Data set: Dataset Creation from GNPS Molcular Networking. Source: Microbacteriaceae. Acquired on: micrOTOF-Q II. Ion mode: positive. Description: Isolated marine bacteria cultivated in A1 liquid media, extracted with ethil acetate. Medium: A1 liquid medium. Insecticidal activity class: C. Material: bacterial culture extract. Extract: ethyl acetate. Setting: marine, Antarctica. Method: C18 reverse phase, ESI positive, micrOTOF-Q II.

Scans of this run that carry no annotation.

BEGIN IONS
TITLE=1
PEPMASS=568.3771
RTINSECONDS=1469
105.0691 100
106.0722 48
119.0823 29
121.0612 65
271.1901 28
274.2183 26
291.2369 92
292.2351 27
339.1547 26
353.2165 44
359.1999 81
373.2078 26
463.2697 37
534.3495 41
END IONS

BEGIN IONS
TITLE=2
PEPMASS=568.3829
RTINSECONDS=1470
105.0713 80
106.0737 42
121.0629 48
133.0884 42
283.1715 32
291.2315 100
292.2343 55
343.1963 33
353.2238 52
359.2130 61
360.2018 35
441.2821 38
534.3470 30
566.3860 38
END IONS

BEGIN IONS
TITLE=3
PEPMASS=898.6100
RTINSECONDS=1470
157.8512 73
303.1562 69
351.2165 67
439.7823 73
478.2831 100
481.2417 62
491.2196 73
496.2130 64
503.2372 81
586.3531 66
601.3761 61
611.3394 64
670.2650 62
882.5688 66
END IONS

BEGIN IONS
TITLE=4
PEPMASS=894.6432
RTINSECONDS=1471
87.0359 54
133.0839 100
270.0064 59
295.2131 84
330.1796 54
421.2854 59
434.2968 68
445.1924 59
469.2081 59
536.3735 66
550.1061 63
602.1870 55
749.4696 61
881.5806 74
END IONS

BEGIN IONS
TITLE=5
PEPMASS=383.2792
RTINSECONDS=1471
102.0484 41
107.0918 48
109.1038 39
110.0595 44
156.9581 51
221.9997 44
267.1866 46
284.0942 50
292.1968 41
295.2700 42
312.2567 45
343.2237 40
367.2103 74
381.2503 100
END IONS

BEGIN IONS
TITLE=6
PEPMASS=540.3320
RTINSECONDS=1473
103.0501 5
105.0680 100
106.0715 8
121.0634 6
269.1522 4
313.1750 4
315.1785 82
316.1835 13
373.2102 5
419.2403 87
420.2401 20
421.2443 4
523.3025 12
524.3001 4
END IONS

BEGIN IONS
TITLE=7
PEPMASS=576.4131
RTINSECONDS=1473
121.0622 8
133.0852 7
277.2148 52
278.2150 9
315.1852 5
321.2364 14
365.2648 5
403.2276 8
447.2622 39
448.2609 7
471.3213 5
515.3565 7
559.3796 100
560.3825 40
END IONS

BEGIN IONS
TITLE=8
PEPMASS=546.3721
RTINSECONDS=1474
107.0808 20
121.0624 28
291.2317 100
292.2340 17
335.1205 17
335.2419 37
353.2143 17
355.2788 13
372.2398 14
403.2256 23
518.3073 13
527.3577 28
544.1378 19
544.3433 19
END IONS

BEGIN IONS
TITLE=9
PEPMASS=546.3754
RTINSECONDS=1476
103.0475 45
107.0803 20
119.0825 19
121.0603 55
133.0863 46
273.2204 21
291.2306 100
292.2293 26
309.1889 21
335.2561 32
397.2384 26
527.3561 45
529.3165 20
544.2845 27
END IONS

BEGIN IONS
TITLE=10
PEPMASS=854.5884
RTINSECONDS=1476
133.0830 41
268.0956 50
291.3259 43
317.2079 100
334.1758 44
367.1667 60
369.2834 51
426.2698 43
471.3029 44
509.3373 41
564.2142 50
629.3448 43
643.4032 43
839.5825 91
END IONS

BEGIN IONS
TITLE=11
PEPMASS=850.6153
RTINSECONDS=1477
133.0823 79
309.1812 24
391.2423 56
393.2792 35
474.1950 26
505.1265 22
551.7215 21
679.3963 22
833.9733 22
834.5839 37
835.5629 37
837.5588 57
838.5248 27
850.6050 100
END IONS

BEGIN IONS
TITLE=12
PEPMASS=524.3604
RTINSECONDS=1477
121.0613 29
129.0626 25
133.0859 25
265.1624 26
291.2294 100
309.1910 35
327.2159 23
387.2393 25
391.2209 20
485.2915 23
505.3512 22
521.3464 33
522.3120 77
524.3559 31
END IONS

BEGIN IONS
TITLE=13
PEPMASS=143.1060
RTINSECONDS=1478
112.0234 100
113.0255 93
117.0653 28
131.5104 11
END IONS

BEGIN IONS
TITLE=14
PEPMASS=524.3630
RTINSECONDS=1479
91.0520 17
105.0628 12
121.0644 17
131.0764 15
133.0838 16
273.2111 16
289.2115 9
291.2278 100
292.2408 23
293.2164 9
297.1796 9
309.1977 19
335.2483 11
522.3215 18
END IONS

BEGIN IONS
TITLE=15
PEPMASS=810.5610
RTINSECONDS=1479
292.2348 11
293.2175 5
335.2528 9
337.2478 8
353.2466 36
355.2738 13
371.2529 10
743.5234 19
761.5331 36
779.5325 13
793.5646 12
794.5299 35
797.5598 18
810.5546 100
END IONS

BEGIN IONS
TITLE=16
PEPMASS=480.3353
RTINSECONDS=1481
92.0498 58
95.0823 74
105.0765 71
107.0786 63
119.0826 56
307.2373 57
310.1908 58
353.2238 67
363.1730 91
373.2735 88
409.2578 58
415.2526 100
425.3424 73
478.3056 86
END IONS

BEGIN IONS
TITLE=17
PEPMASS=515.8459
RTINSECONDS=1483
281.1679 13
291.2244 17
364.2585 39
365.2651 13
378.2769 100
379.2826 20
383.3339 19
392.2940 52
393.3008 31
406.3181 19
452.3189 18
480.3478 75
481.3396 21
514.3077 74
END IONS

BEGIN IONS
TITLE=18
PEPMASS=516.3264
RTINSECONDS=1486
148.1130 2
281.1671 2
364.2617 5
378.2765 18
379.2791 4
392.2906 15
393.3009 7
406.3089 3
452.3150 9
453.3165 3
480.3438 12
481.3449 4
514.3047 9
516.3212 100
END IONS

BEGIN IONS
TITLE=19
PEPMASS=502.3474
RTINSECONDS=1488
91.0498 16
103.0487 16
105.0684 12
121.0626 49
133.0889 29
273.2242 9
283.1750 9
291.2307 100
292.2355 20
309.1936 15
335.2534 15
343.2030 9
353.2079 11
385.2121 10
END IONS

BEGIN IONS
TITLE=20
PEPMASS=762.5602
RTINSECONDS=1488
133.0806 1
287.2621 3
291.2326 2
309.1921 2
327.2002 1
353.2229 2
441.2693 2
745.5234 20
746.5324 13
747.5366 2
749.5057 10
750.5154 2
760.5189 4
762.5536 100
END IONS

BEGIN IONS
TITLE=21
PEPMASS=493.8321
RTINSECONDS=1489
94.0597 14
107.0819 34
113.0555 14
121.0660 36
277.1816 23
291.2242 30
292.2373 17
357.1303 21
385.3127 15
434.2679 24
434.4058 17
443.3454 100
477.3209 22
478.3929 14
END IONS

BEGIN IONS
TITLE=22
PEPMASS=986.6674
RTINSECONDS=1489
94.0761 3
119.0743 4
121.0617 6
133.1123 3
135.0828 3
291.2324 24
292.2299 9
388.2147 3
459.2097 3
465.3083 3
595.5393 3
969.6115 4
970.6346 14
986.6566 100
END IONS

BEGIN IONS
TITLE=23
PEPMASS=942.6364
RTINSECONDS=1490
107.0462 40
108.0423 38
113.0512 34
291.2369 88
292.2394 38
492.2134 57
505.6143 36
699.3560 43
750.4858 60
859.5642 44
860.5236 35
926.6040 100
927.5995 86
929.3535 40
END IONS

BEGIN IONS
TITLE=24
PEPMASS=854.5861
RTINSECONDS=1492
107.0797 16
121.0594 23
291.2366 25
292.2394 17
354.2365 13
359.2170 13
413.2462 11
427.0656 11
837.5289 12
837.7969 13
838.5619 100
839.2784 12
839.5383 37
854.5965 88
END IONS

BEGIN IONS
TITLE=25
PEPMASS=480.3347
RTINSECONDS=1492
91.0472 17
93.0638 11
103.0521 34
105.0660 17
117.0702 13
121.0627 53
133.0834 37
273.2162 16
291.2291 100
292.2328 22
309.1857 12
335.2580 24
397.2555 13
459.2679 14
END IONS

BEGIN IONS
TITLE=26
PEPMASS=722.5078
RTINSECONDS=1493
121.0606 2
133.0833 2
291.2326 3
309.1956 1
335.2547 3
579.3318 2
702.5018 4
703.5045 2
705.4758 26
706.4781 10
707.4775 3
719.5344 8
720.5285 6
722.5024 100
END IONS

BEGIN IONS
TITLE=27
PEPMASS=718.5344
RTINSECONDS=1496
133.0823 3
265.1573 3
287.2511 3
301.1380 13
302.1479 3
309.1831 3
335.2491 2
547.3259 4
701.5030 32
702.5109 10
703.4911 3
705.4767 12
716.4774 3
718.5258 100
END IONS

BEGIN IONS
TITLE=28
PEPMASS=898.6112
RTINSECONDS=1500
121.0608 61
133.0802 26
177.1127 21
291.2245 29
292.2333 30
302.1599 21
335.2420 29
336.2665 25
344.1383 57
591.5477 21
882.5807 93
883.5786 100
884.5851 71
898.6168 29
END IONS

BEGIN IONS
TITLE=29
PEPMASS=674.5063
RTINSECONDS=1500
133.0884 3
287.2580 7
291.2294 3
309.1876 3
335.2531 3
397.2372 2
503.3079 4
535.3074 3
613.4607 2
657.4736 55
658.4803 18
659.4773 6
661.4468 20
674.5019 100
END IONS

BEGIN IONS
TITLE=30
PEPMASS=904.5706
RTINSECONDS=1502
187.1040 12
300.1081 12
301.1253 18
353.1127 14
374.1624 12
383.1954 14
423.3298 12
435.2704 12
479.2673 15
486.2370 13
771.4764 100
772.4911 33
818.2427 14
891.3604 12
END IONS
